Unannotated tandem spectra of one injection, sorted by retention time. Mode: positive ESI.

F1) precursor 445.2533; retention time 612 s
80.946 (27); 81.067 (22); 130.159 (27); 151.110 (23); 206.887 (20); 219.118 (22); 288.984 (26); 389.246 (21); 399.229 (31); 404.924 (24); 418.378 (30); 429.342 (36); 443.253 (20); 443.331 (100)

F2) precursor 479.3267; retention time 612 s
85.100 (12); 98.981 (50); 100.986 (6); 111.115 (7); 133.102 (6); 202.107 (6); 227.227 (7); 261.817 (10); 277.174 (6); 435.347 (7); 436.350 (7); 465.400 (6); 477.250 (6); 479.322 (100)

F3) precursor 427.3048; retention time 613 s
101.057 (6); 163.108 (14); 165.054 (7); 165.090 (11); 216.173 (6); 241.031 (7); 270.208 (8); 366.208 (6); 381.923 (5); 384.246 (7); 390.098 (5); 423.413 (5); 425.410 (8); 427.308 (100)

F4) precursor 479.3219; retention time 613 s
95.082 (8); 98.982 (40); 137.134 (7); 167.166 (7); 175.141 (6); 267.148 (6); 267.172 (11); 268.181 (8); 312.133 (10); 405.171 (7); 435.371 (7); 476.302 (10); 477.425 (7); 479.322 (100)

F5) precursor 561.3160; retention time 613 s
265.205 (4); 284.293 (4); 310.313 (18); 327.335 (4); 395.100 (6); 419.238 (4); 471.997 (6); 507.320 (5); 548.558 (4); 558.376 (8); 558.448 (8); 559.382 (100); 559.514 (13); 561.324 (92)

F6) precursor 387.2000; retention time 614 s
211.130 (9); 341.197 (14); 342.387 (13); 379.827 (6); 385.256 (30); 385.287 (11); 385.387 (5); 387.202 (100)

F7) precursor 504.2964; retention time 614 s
122.070 (36); 151.144 (32); 205.000 (29); 208.915 (30); 313.289 (36); 336.973 (49); 342.305 (29); 351.372 (31); 360.987 (36); 399.226 (35); 457.280 (90); 501.299 (29); 501.332 (56); 504.294 (100)

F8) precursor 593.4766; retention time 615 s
190.903 (11); 259.056 (7); 283.258 (7); 292.106 (7); 296.249 (7); 310.306 (12); 437.196 (6); 443.282 (9); 473.001 (9); 547.356 (9); 590.352 (10); 590.599 (19); 591.375 (17); 593.471 (100)

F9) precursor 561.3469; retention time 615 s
124.085 (6); 155.080 (5); 246.019 (4); 266.285 (5); 282.281 (5); 310.308 (5); 515.321 (29); 516.327 (8); 519.327 (6); 554.847 (5); 559.162 (4); 559.379 (100); 559.474 (4); 559.523 (21)

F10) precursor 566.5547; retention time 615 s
227.195 (12); 254.289 (31); 263.262 (15); 266.287 (37); 268.290 (13); 282.278 (100); 284.294 (51); 309.190 (15); 310.302 (54); 519.247 (12); 548.550 (45); 549.562 (38); 563.331 (33); 564.472 (12)

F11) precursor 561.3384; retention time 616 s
87.044 (9); 125.081 (8); 245.074 (11); 282.276 (14); 385.114 (8); 457.272 (13); 479.324 (23); 515.324 (46); 537.330 (7); 553.113 (9); 559.299 (9); 559.380 (100); 559.516 (23); 559.759 (10)

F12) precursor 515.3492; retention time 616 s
84.040 (5); 140.971 (5); 207.018 (5); 217.113 (6); 219.040 (5); 251.035 (5); 283.273 (7); 379.148 (5); 450.937 (6); 511.279 (5); 512.383 (5); 513.227 (5); 513.341 (6); 515.354 (100)

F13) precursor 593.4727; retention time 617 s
82.074 (8); 101.072 (11); 247.056 (10); 266.254 (13); 328.331 (23); 381.077 (8); 427.060 (9); 534.297 (8); 574.557 (23); 590.388 (14); 591.316 (19); 591.367 (14); 591.420 (9); 593.478 (100)

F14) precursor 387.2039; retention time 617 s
95.084 (5); 220.961 (5); 241.097 (4); 284.157 (4); 295.243 (4); 304.298 (3); 341.193 (12); 359.201 (4); 384.695 (5); 385.213 (5); 385.255 (21); 385.298 (6); 385.346 (7); 387.200 (100)

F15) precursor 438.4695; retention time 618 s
80.972 (5); 98.983 (100); 113.127 (5); 116.996 (9); 186.185 (6); 203.088 (8); 203.134 (11); 226.952 (5); 285.179 (6); 298.252 (5); 368.989 (6); 436.055 (4); 436.214 (5); 438.465 (51)

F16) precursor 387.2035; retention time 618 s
89.059 (7); 255.018 (4); 283.125 (3); 326.294 (9); 341.186 (13); 343.202 (4); 346.977 (5); 385.199 (9); 385.262 (20); 387.198 (100)

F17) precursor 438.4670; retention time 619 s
98.983 (100); 116.993 (5); 118.998 (5); 177.164 (8); 186.167 (6); 186.188 (8); 267.166 (6); 269.996 (6); 283.173 (10); 361.987 (5); 421.346 (5); 423.253 (5); 436.230 (5); 438.466 (28)

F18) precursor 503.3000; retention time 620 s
89.052 (23); 149.022 (19); 313.207 (29); 316.176 (21); 385.211 (16); 411.271 (15); 415.235 (15); 435.194 (27); 455.236 (19); 457.281 (100); 475.297 (19); 500.343 (17); 501.260 (17); 501.378 (43)

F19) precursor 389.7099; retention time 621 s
177.121 (11); 195.003 (7); 283.154 (6); 295.181 (10); 341.196 (10); 372.205 (6); 387.116 (10); 387.200 (100); 388.179 (14)

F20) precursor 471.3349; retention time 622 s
123.050 (6); 296.181 (9); 319.085 (9); 423.326 (5); 424.978 (7); 427.404 (10); 430.947 (8); 441.174 (5); 451.307 (5); 468.324 (8); 468.532 (12); 469.320 (10); 469.439 (20); 471.330 (100)

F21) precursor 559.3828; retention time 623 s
85.102 (7); 87.043 (21); 124.086 (5); 125.086 (5); 203.127 (4); 233.167 (6); 306.290 (4); 355.074 (5); 440.849 (4); 458.265 (5); 515.314 (9); 538.548 (5); 557.366 (6); 559.379 (100)

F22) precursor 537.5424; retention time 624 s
281.290 (16); 282.280 (100); 283.280 (27); 299.314 (29); 337.806 (10); 338.206 (12); 371.110 (10); 381.799 (11); 416.279 (14); 479.307 (14); 489.814 (12); 534.557 (14); 535.307 (12); 535.565 (12)

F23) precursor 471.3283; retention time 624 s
125.069 (4); 147.117 (5); 184.985 (6); 188.154 (6); 209.147 (5); 306.898 (4); 371.225 (5); 408.206 (4); 408.405 (5); 423.336 (4); 428.982 (4); 469.319 (11); 469.427 (9); 471.330 (100)

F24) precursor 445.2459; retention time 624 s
158.963 (6); 163.077 (6); 165.087 (4); 227.118 (7); 241.100 (5); 317.166 (6); 399.232 (13); 399.390 (5); 399.805 (4); 426.174 (4); 443.257 (5); 443.297 (25); 443.333 (30); 445.240 (100)

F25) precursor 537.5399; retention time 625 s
166.140 (7); 281.294 (14); 282.282 (100); 283.286 (25); 299.307 (48); 300.308 (13); 309.345 (6); 355.068 (6); 357.121 (6); 357.215 (6); 458.293 (6); 479.322 (6); 530.388 (5); 537.538 (51)

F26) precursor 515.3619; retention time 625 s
190.903 (4); 201.074 (5); 295.997 (6); 327.205 (8); 383.241 (6); 415.805 (5); 435.379 (4); 444.960 (5); 469.325 (5); 470.470 (6); 494.280 (6); 495.362 (7); 512.368 (4); 515.358 (100)

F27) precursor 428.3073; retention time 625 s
80.949 (55); 87.044 (50); 103.040 (47); 143.088 (63); 165.091 (40); 171.016 (35); 211.019 (32); 324.344 (52); 355.328 (42); 404.979 (37); 406.993 (35); 411.364 (55); 426.295 (55); 428.301 (100)

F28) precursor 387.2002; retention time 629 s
283.154 (4); 284.160 (4); 306.161 (3); 341.192 (16); 342.205 (13); 385.255 (27); 387.198 (100)

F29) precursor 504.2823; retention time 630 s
125.021 (22); 158.987 (19); 177.118 (30); 387.250 (20); 393.204 (15); 399.250 (16); 401.222 (13); 437.178 (29); 437.965 (13); 447.269 (13); 457.278 (89); 458.290 (13); 501.414 (14); 504.288 (100)

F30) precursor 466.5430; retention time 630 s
100.119 (8); 184.201 (4); 239.150 (4); 347.182 (4); 409.144 (5); 421.362 (5); 422.354 (4); 448.980 (4); 464.415 (5); 466.537 (100)

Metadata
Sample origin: Homo sapiens
Mass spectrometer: maXis impact HD
Preparation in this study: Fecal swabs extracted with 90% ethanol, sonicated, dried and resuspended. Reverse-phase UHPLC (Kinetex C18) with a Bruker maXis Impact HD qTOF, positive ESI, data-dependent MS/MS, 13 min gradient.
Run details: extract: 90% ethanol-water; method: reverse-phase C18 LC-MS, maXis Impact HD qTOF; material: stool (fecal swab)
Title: American Gut Phase 1 - Metabolomics
